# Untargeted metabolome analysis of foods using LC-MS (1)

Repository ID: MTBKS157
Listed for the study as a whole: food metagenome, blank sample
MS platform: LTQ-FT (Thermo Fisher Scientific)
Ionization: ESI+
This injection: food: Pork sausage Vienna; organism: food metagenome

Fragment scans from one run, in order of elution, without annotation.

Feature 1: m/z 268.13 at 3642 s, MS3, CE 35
n|m/z|相対強度
1|212.128|100
2|252.129|5
3|184.014|1

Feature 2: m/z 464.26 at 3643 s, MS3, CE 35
n|m/z|相対強度
1|446.401|100
2|404.270|83
3|447.352|42
4|391.066|39
5|450.333|38
6|304.150|36
7|403.382|34
8|420.361|31
9|283.252|31
10|389.148|28
11|386.945|26
12|428.320|17
13|391.850|17
14|400.243|17
15|406.456|16
16|299.201|15
17|284.093|14
18|389.945|13
19|369.337|12
20|290.065|10
21|429.315|9
22|432.341|8

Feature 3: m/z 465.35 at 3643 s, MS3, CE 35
n|m/z|相対強度
1|392.283|100
2|450.282|76
3|299.314|50
4|421.378|44
5|447.415|31
6|406.391|26
7|420.292|25
8|283.995|21
9|405.477|20
10|319.157|17
11|239.219|16
12|390.507|15
13|437.341|15
14|365.093|15
15|341.577|14
16|403.318|14
17|448.406|13
18|192.631|10
19|402.084|8
20|372.714|7
21|388.362|6
22|343.071|5

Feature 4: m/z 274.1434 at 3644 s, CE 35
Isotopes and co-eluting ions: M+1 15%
n|m/z|相対強度
1|189.001|100
2|152.038|5
3|86.005|4
4|203.170|2
5|147.039|2
6|161.054|2
7|170.975|1
8|256.260|1

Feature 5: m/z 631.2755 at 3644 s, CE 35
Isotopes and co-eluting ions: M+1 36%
n|m/z|相対強度
1|599.302|100
2|581.412|24
3|569.313|14
4|299.132|11
5|464.377|8
6|613.296|4
7|313.269|2
8|516.233|2
9|345.229|1
10|450.406|1
11|297.065|1

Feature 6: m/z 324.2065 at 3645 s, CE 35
n|m/z|相対強度
1|268.186|100
2|212.010|3
3|306.382|2

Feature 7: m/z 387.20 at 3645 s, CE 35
n|m/z|相対強度
1|274.142|100
2|369.288|37
3|351.227|13
4|201.140|3
5|327.187|3
6|314.365|3
7|360.881|3
8|368.266|3
9|261.210|2
10|370.296|2
11|167.038|2
12|359.394|2
13|355.434|2
14|220.923|2
15|293.355|2
16|233.115|2
17|254.825|2
18|344.253|2
19|339.359|1
20|372.296|1
21|377.954|1
22|343.380|1

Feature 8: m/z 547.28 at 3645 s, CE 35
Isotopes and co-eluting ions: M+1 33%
n|m/z|相対強度
1|274.335|100
2|487.336|11
3|375.052|10
4|310.216|10
5|377.430|9
6|507.391|8
7|538.217|7
8|308.324|6
9|529.952|5
10|488.382|5
11|519.708|4
12|427.216|4
13|528.603|4
14|531.464|4
15|356.324|3
16|387.155|3
17|317.057|3
18|512.157|2
19|416.094|2
20|461.472|2
21|344.184|2
22|386.151|2

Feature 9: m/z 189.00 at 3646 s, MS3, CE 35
n|m/z|相対強度
1|170.996|100
2|160.945|60
3|146.964|48
4|132.920|18
5|142.839|11
6|114.906|1

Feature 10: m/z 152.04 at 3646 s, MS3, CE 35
n|m/z|相対強度
1|124.172|100
2|84.044|72
3|80.038|30
4|122.036|18
5|98.044|17
6|133.841|15
7|66.876|15

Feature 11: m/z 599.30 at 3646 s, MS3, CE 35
n|m/z|相対強度
1|581.422|100
2|299.161|70
3|569.444|33
4|554.438|16
5|563.174|14
6|313.242|10
7|537.273|9
8|476.349|9
9|239.178|8
10|432.339|7
11|285.197|6
12|273.130|6
13|269.162|5
14|252.342|5
15|496.418|5
16|516.311|4
17|551.467|4
18|527.836|4
19|571.576|4
20|286.212|3
21|555.230|3
22|227.251|3

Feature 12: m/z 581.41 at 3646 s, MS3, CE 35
n|m/z|相対強度
1|508.614|100
2|239.349|39
3|392.076|34
4|556.974|32
5|440.297|31
6|536.155|26

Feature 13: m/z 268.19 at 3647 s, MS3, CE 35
n|m/z|相対強度
1|212.066|100
2|252.063|8

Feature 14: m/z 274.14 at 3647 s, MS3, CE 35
n|m/z|相対強度
1|188.961|100
2|152.265|8
3|189.582|7
4|85.939|4
5|206.085|3
6|123.958|2
7|143.159|1

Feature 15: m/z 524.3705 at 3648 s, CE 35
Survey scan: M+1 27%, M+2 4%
n|m/z|相対強度
1|506.407|100
2|184.115|17
3|341.321|1

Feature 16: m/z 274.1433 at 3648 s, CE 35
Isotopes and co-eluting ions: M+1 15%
n|m/z|相対強度
1|188.980|100
2|152.114|6
3|161.082|4
4|146.879|3
5|170.886|2
6|203.001|2
7|85.912|2
8|111.920|1

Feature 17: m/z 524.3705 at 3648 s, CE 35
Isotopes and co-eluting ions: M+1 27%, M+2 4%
n|m/z|相対強度
1|506.480|100
2|507.461|50
3|183.989|21
4|185.045|2

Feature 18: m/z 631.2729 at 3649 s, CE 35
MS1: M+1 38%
n|m/z|相対強度
1|599.324|100
2|581.413|22
3|569.391|14
4|299.174|11
5|464.418|7
6|613.366|5
7|345.271|2
8|551.003|1
9|614.293|1
10|313.061|1

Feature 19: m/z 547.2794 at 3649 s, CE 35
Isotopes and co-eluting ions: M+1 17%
n|m/z|相対強度
1|274.254|100
2|529.237|34
3|487.258|26
4|169.898|12
5|401.431|9
6|416.421|7
7|358.780|7
8|528.219|6
9|308.911|6
10|515.275|6
11|339.392|6
12|402.489|6
13|511.215|5
14|462.176|5
15|504.229|4
16|513.222|4
17|488.283|4
18|466.499|4
19|493.655|3
20|531.024|3
21|304.016|3
22|392.228|3

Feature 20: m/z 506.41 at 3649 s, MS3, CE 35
n|m/z|相対強度
1|447.272|100
2|311.458|3
3|140.094|2
4|266.954|2

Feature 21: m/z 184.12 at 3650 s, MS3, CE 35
n|m/z|相対強度
1|86.111|100
2|124.879|54
3|166.321|35
4|59.426|11

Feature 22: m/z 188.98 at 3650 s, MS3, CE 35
n|m/z|相対強度
1|170.920|100
2|160.914|81
3|147.019|44
4|142.961|10
5|133.000|9
6|114.939|2

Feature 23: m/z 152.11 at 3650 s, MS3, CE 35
n|m/z|相対強度
1|124.098|100
2|68.030|25
3|95.733|24
4|81.918|18
5|110.966|8
6|133.874|6
7|108.994|5

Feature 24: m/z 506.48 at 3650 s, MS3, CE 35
n|m/z|相対強度
1|447.308|100
2|448.361|85
3|311.291|13
4|312.405|7
5|163.107|5
6|181.161|4

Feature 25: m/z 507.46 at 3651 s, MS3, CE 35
n|m/z|相対強度
1|448.388|100
2|181.138|7
3|312.096|6
4|389.250|4

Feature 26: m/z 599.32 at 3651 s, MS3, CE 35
n|m/z|相対強度
1|581.262|100
2|299.252|54
3|569.390|37
4|313.342|13
5|311.100|8
6|554.510|6
7|285.181|5
8|402.174|5
9|462.213|4
10|297.348|4
11|516.430|3
12|584.651|3
13|251.261|3
14|436.642|2
15|303.159|2
16|582.530|2
17|389.466|2
18|226.569|2
19|255.227|2
20|508.471|1

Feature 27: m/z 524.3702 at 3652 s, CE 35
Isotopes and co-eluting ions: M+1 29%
n|m/z|相対強度
1|506.493|100
2|184.082|15

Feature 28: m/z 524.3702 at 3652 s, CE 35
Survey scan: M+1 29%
n|m/z|相対強度
1|507.469|100
2|506.462|62
3|183.991|20
4|185.149|3
5|340.381|1
6|487.318|1

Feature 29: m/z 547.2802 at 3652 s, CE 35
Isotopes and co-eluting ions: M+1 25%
n|m/z|相対強度
1|274.282|100
2|466.315|23
3|529.160|18
4|487.467|16
5|511.169|13
6|480.113|9
7|436.346|9
8|367.049|8
9|526.901|7
10|490.393|6
11|504.652|6
12|513.012|6
13|403.140|5
14|385.392|5
15|347.166|5
16|389.280|5
17|309.200|4
18|297.364|4
19|444.124|4
20|266.061|4
21|400.345|4
22|528.124|4

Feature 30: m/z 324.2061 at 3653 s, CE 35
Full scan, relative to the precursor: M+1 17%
n|m/z|相対強度
1|268.209|100
2|212.107|5
3|306.269|1
4|239.113|1
5|269.109|1
